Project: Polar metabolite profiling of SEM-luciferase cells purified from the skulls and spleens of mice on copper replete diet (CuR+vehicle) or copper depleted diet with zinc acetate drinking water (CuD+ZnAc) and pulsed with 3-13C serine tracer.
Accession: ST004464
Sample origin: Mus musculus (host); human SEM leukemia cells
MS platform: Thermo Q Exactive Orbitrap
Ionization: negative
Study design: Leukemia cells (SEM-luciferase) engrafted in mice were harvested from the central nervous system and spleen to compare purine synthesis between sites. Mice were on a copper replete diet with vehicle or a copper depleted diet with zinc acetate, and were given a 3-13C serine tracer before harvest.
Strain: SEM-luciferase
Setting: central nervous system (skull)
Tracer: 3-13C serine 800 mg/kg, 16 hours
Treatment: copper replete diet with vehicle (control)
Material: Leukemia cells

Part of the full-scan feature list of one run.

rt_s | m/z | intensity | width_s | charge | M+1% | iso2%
227 | 212.018 | 4.1e6 | 54 | - | - | -
227 | 261.991 | 3.7e6 | 9 | - | - | -
230 | 394.925 | 4.7e6 | 6 | - | - | -
230 | 110.993 | 3.1e6 | 9 | - | - | -
231 | 790.972 | 3.8e6 | 14 | - | - | -
231 | 311.170 | 2.8e6 | 6 | - | - | -
231 | 189.980 | 2.8e6 | 26 | - | - | -
232 | 246.986 | 4.1e6 | 28 | - | - | -
232 | 233.977 | 3.5e6 | 6 | - | - | -
232 | 105.021 | 3.3e6 | 9 | - | - | -
232 | 178.988 | 2.3e6 | 7 | - | - | -
233 | 394.759 | 4.5e6 | 24 | - | - | -
233 | 219.983 | 3.7e6 | 16 | - | - | -
234 | 126.968 | 2.4e6 | 11 | - | - | -
235 | 88.105 | 3.4e6 | 79 | - | - | -
235 | 241.975 | 2.2e6 | 6 | - | - | -
236 | 394.752 | 4.7e6 | 17 | - | - | -
236 | 200.014 | 4.3e6 | 18 | - | - | -
238 | 168.046 | 2.8e6 | 11 | - | - | -
239 | 232.986 | 4.8e6 | 16 | - | - | -
241 | 91.717 | 3.5e6 | 30 | - | - | -
242 | 395.009 | 3.7e6 | 10 | - | - | -
243 | 236.969 | 4.7e6 | 81 | - | - | -
243 | 88.108 | 2.8e6 | 42 | - | - | -
245 | 154.004 | 4.5e6 | 8 | - | - | -
245 | 394.917 | 4.0e6 | 14 | - | - | -
245 | 178.988 | 2.7e6 | 33 | - | - | -
248 | 218.990 | 3.1e6 | 17 | - | - | -
248 | 395.170 | 2.8e6 | 10 | - | - | -
249 | 263.972 | 3.1e6 | 26 | - | - | -
249 | 156.996 | 2.6e6 | 15 | - | - | -
250 | 262.989 | 4.0e6 | 31 | - | - | -
250 | 197.992 | 3.6e6 | 5 | - | - | -
250 | 198.987 | 2.9e6 | 10 | - | - | -
250 | 286.972 | 1.9e6 | 7 | - | - | -
251 | 156.002 | 3.6e6 | 45 | - | - | -
251 | 88.107 | 3.6e6 | 78 | - | - | -
251 | 427.941 | 2.6e6 | 13 | - | - | -
253 | 173.007 | 4.0e6 | 77 | - | - | -
253 | 246.986 | 3.7e6 | 33 | - | - | -
253 | 233.977 | 3.0e6 | 25 | - | - | -
254 | 214.996 | 3.2e6 | 28 | - | - | -
254 | 140.051 | 2.2e6 | 15 | - | - | -
255 | 176.984 | 2.8e6 | 56 | - | - | -
256 | 154.997 | 4.7e6 | 32 | - | - | -
256 | 394.752 | 4.3e6 | 10 | - | - | -
257 | 189.980 | 3.1e6 | 17 | - | - | -
257 | 201.997 | 2.7e6 | 11 | - | - | -
258 | 218.991 | 3.0e6 | 22 | - | - | -
259 | 247.978 | 3.6e6 | 18 | - | - | -
259 | 233.987 | 2.5e6 | 16 | - | - | -
261 | 395.181 | 4.5e6 | 11 | - | - | -
261 | 138.969 | 2.8e6 | 17 | - | - | -
261 | 198.986 | 2.5e6 | 16 | - | - | -
262 | 188.984 | 4.3e6 | 92 | - | - | -
262 | 200.014 | 3.5e6 | 26 | - | - | -
262 | 91.717 | 3.2e6 | 18 | - | - | -
263 | 220.974 | 3.1e6 | 10 | - | - | -
263 | 199.991 | 2.2e6 | 10 | - | - | -
263 | 98.991 | 1.6e6 | 27 | - | - | -
264 | 111.987 | 2.2e6 | 14 | - | - | -
264 | 126.969 | 2.1e6 | 25 | - | - | -
265 | 154.994 | 3.0e6 | 10 | - | - | -
266 | 212.018 | 3.3e6 | 19 | - | - | -
267 | 241.975 | 2.4e6 | 11 | - | - | -
269 | 126.986 | 2.7e6 | 31 | - | - | -
269 | 103.040 | 2.4e6 | 38 | - | - | -
270 | 167.005 | 2.7e6 | 7 | - | - | -
270 | 259.964 | 2.0e6 | 6 | - | - | -
271 | 164.072 | 4.4e6 | 30 | - | - | -
271 | 94.981 | 3.3e6 | 17 | - | - | -
271 | 422.997 | 2.4e6 | 9 | - | - | -
271 | 813.928 | 2.2e6 | 50 | - | - | -
271 | 379.008 | 1.9e6 | 6 | - | - | -
271 | 123.009 | 1.8e6 | 21 | - | - | -
272 | 594.981 | 1.7e6 | 5 | - | - | -
274 | 263.973 | 1.7e6 | 6 | - | - | -
275 | 333.020 | 1.8e6 | 9 | - | - | -
275 | 199.991 | 1.5e6 | 9 | - | - | -
275 | 88.988 | 1.2e6 | 23 | - | - | -
275 | 157.124 | 1.0e6 | 7 | - | - | -
277 | 222.983 | 2.5e6 | 38 | - | - | -
277 | 795.942 | 2.4e6 | 34 | - | - | -
277 | 395.181 | 2.2e6 | 31 | - | - | -
277 | 721.162 | 2.2e6 | 63 | - | - | -
277 | 335.018 | 1.9e6 | 22 | - | - | -
277 | 292.966 | 1.9e6 | 18 | - | - | -
278 | 262.984 | 2.0e6 | 8 | - | - | -
278 | 814.923 | 1.8e6 | 24 | - | - | -
278 | 395.943 | 1.4e6 | 8 | - | - | -
278 | 84.976 | 1.0e6 | 15 | - | - | -
279 | 138.002 | 4.0e6 | 40 | - | - | -
279 | 261.991 | 1.4e6 | 29 | - | - | -
279 | 139.023 | 1.3e6 | 13 | - | - | -
280 | 138.992 | 2.1e6 | 16 | - | - | -
281 | 428.934 | 3.0e6 | 41 | - | - | -
281 | 196.041 | 1.7e6 | 16 | - | - | -
281 | 154.004 | 1.5e6 | 18 | - | - | -
281 | 395.997 | 1.3e6 | 10 | - | - | -
282 | 233.978 | 1.7e6 | 14 | - | - | -
